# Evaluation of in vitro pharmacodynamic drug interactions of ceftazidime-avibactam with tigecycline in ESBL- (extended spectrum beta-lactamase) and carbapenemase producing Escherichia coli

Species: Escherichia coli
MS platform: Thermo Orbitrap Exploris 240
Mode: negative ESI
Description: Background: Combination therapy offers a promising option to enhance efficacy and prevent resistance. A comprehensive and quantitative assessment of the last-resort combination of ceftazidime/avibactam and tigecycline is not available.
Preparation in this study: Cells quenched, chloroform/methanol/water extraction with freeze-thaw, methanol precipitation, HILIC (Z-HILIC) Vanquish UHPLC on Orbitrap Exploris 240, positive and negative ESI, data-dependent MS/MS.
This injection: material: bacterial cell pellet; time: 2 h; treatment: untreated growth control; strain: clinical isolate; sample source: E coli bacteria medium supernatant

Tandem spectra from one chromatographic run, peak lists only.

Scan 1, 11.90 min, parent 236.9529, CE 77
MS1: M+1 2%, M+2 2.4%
59.014 / 6
76.970 / 3
99.926 / 29
116.929 / 100
139.002 / 11

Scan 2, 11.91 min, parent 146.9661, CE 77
45.993 / 4
61.988 / 100
146.966 / 1

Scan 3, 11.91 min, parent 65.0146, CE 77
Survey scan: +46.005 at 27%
40.941 / 6
65.015 / 100

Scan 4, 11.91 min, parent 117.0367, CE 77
55.019 / 1
73.030 / 100
99.009 / 10
99.926 / 1

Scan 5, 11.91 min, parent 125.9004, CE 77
41.078 / 5
43.986 / 4
62.453 / 5
64.672 / 5
85.216 / 4
125.900 / 100

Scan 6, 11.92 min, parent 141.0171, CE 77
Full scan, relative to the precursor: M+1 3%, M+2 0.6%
59.014 / 100

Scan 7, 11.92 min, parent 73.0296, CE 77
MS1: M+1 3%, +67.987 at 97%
73.030 / 100

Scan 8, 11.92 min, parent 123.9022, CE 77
43.273 / 4
49.403 / 4
62.865 / 3
79.475 / 3
81.349 / 3
94.030 / 6
123.902 / 100

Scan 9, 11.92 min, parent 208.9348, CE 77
46.850 / 79
79.175 / 86
94.179 / 100

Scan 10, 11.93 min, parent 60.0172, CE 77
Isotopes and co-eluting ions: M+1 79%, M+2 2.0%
60.017 / 100

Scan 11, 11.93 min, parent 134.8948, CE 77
75.084 / 1
99.926 / 14
109.043 / 1
134.895 / 100

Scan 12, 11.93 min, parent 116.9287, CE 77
55.019 / 1
73.030 / 100
99.009 / 10
116.929 / 2

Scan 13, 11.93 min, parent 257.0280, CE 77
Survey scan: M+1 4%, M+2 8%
73.029 / 35
117.019 / 100
130.978 / 5
238.951 / 8

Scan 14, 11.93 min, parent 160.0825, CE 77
49.502 / 27
77.580 / 28
91.019 / 27
94.842 / 32
98.063 / 58
160.083 / 100

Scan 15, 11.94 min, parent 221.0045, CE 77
51.893 / 16
70.884 / 18
136.044 / 50
139.001 / 100

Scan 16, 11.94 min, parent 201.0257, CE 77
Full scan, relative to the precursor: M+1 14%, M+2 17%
59.014 / 100
82.116 / 4
157.036 / 8
174.117 / 4
201.027 / 5

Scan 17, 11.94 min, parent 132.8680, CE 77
49.008 / 4
71.014 / 4
132.868 / 100

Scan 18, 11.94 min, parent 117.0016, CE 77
55.019 / 1
73.030 / 100
99.009 / 10

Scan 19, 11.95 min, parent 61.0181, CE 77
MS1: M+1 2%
44.945 / 1
61.018 / 100

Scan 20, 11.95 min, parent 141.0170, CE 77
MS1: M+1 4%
54.006 / 26
57.265 / 28
59.014 / 100
60.017 / 92
81.122 / 26
94.236 / 34

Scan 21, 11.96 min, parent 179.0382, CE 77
83.887 / 86
101.101 / 100
105.876 / 87

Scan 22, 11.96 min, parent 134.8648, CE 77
99.926 / 60
134.866 / 100

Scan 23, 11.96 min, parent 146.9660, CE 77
45.993 / 4
61.988 / 100

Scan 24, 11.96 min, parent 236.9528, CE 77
99.926 / 37
116.929 / 100
139.002 / 13
162.916 / 6

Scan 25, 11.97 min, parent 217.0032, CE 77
59.014 / 23
83.931 / 6
99.926 / 42
100.934 / 29
102.044 / 3
108.997 / 2
110.954 / 12
116.929 / 100
128.965 / 9
154.944 / 21
210.101 / 3

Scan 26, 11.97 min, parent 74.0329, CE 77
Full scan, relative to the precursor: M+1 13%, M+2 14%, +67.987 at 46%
44.906 / 11
74.033 / 100

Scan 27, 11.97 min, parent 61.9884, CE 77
45.993 / 6
61.988 / 100

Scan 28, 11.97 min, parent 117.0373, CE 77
55.019 / 1
73.030 / 100
99.009 / 10

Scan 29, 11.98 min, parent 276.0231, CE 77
58.927 / 47
136.044 / 100
136.878 / 38
168.994 / 52
171.009 / 56
205.889 / 47
229.016 / 61
246.309 / 47
254.122 / 38

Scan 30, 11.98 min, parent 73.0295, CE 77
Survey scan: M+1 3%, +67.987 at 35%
73.030 / 100

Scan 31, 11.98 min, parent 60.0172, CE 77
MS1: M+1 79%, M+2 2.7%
60.017 / 100

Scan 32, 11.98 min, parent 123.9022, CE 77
44.443 / 3
61.224 / 4
94.031 / 4
123.902 / 100

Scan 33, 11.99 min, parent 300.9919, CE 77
84.903 / 12
111.019 / 13
139.002 / 100
233.004 / 28
300.993 / 98

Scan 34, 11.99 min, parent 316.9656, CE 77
73.012 / 8
80.043 / 9
94.119 / 9
139.002 / 100
154.976 / 14
190.146 / 9
223.069 / 10
316.967 / 45

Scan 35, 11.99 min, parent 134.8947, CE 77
56.080 / 1
99.926 / 12
134.895 / 100

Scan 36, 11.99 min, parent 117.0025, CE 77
55.019 / 1
73.030 / 100
99.009 / 10

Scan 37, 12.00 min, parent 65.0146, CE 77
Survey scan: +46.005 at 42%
58.845 / 5
65.015 / 100

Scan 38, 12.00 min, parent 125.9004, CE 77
56.005 / 4
64.392 / 4
112.718 / 5
125.900 / 100

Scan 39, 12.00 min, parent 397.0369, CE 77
50.652 / 45
51.283 / 41
51.553 / 51
59.460 / 49
79.337 / 50
117.020 / 100
137.252 / 43
148.213 / 44

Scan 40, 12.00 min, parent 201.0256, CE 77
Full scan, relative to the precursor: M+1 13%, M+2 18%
59.014 / 100
104.036 / 5
157.036 / 8
201.027 / 6

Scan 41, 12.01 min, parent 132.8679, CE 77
79.917 / 4
115.004 / 8
132.868 / 100

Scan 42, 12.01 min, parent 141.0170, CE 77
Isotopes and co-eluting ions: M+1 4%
59.014 / 100

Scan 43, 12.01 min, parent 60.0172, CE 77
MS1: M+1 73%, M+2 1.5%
45.075 / 100

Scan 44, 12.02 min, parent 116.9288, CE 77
55.019 / 1
73.030 / 100
99.009 / 10

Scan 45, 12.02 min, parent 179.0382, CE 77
69.124 / 92
107.189 / 95
126.238 / 99
170.523 / 100

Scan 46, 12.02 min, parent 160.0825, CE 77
41.436 / 48
47.100 / 51
50.171 / 50
54.818 / 44
60.968 / 58
70.198 / 44
98.063 / 66
109.799 / 48
151.236 / 48
160.083 / 100

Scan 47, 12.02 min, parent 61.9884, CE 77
45.993 / 7
61.988 / 100

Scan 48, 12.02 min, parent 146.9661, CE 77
45.993 / 3
61.988 / 100

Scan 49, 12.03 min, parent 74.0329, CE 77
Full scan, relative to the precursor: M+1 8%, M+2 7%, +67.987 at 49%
74.033 / 100

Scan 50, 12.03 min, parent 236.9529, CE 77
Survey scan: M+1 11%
59.989 / 5
64.061 / 5
99.926 / 31
116.929 / 100
139.002 / 13

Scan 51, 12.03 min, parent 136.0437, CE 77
74.024 / 20
91.051 / 100
119.017 / 26
126.127 / 8
127.968 / 7
136.043 / 37

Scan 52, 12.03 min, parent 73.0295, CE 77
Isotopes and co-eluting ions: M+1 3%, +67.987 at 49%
73.030 / 100

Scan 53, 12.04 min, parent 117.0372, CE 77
73.030 / 100
99.009 / 10

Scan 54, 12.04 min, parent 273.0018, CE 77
99.926 / 24
116.929 / 100
117.020 / 25
126.088 / 7
209.251 / 8

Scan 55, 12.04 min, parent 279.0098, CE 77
64.428 / 16
73.030 / 34
117.019 / 100

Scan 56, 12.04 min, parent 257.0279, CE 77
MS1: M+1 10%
73.030 / 25
92.056 / 5
117.020 / 100
117.143 / 6

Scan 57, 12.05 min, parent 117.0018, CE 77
55.019 / 1
73.030 / 100
99.009 / 10

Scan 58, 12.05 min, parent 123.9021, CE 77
47.288 / 4
94.030 / 6
118.394 / 4
123.902 / 100

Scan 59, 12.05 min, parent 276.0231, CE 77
136.044 / 49
168.994 / 91
171.008 / 100
186.141 / 51
197.001 / 61
256.056 / 42

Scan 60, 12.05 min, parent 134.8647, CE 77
99.926 / 43
104.969 / 3
134.866 / 100

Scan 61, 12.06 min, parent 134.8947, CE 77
85.979 / 1
99.926 / 11
134.895 / 100

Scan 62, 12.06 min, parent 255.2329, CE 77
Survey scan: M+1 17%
61.999 / 5
255.233 / 100

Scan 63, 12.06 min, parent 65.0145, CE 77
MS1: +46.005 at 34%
61.157 / 5
65.015 / 100
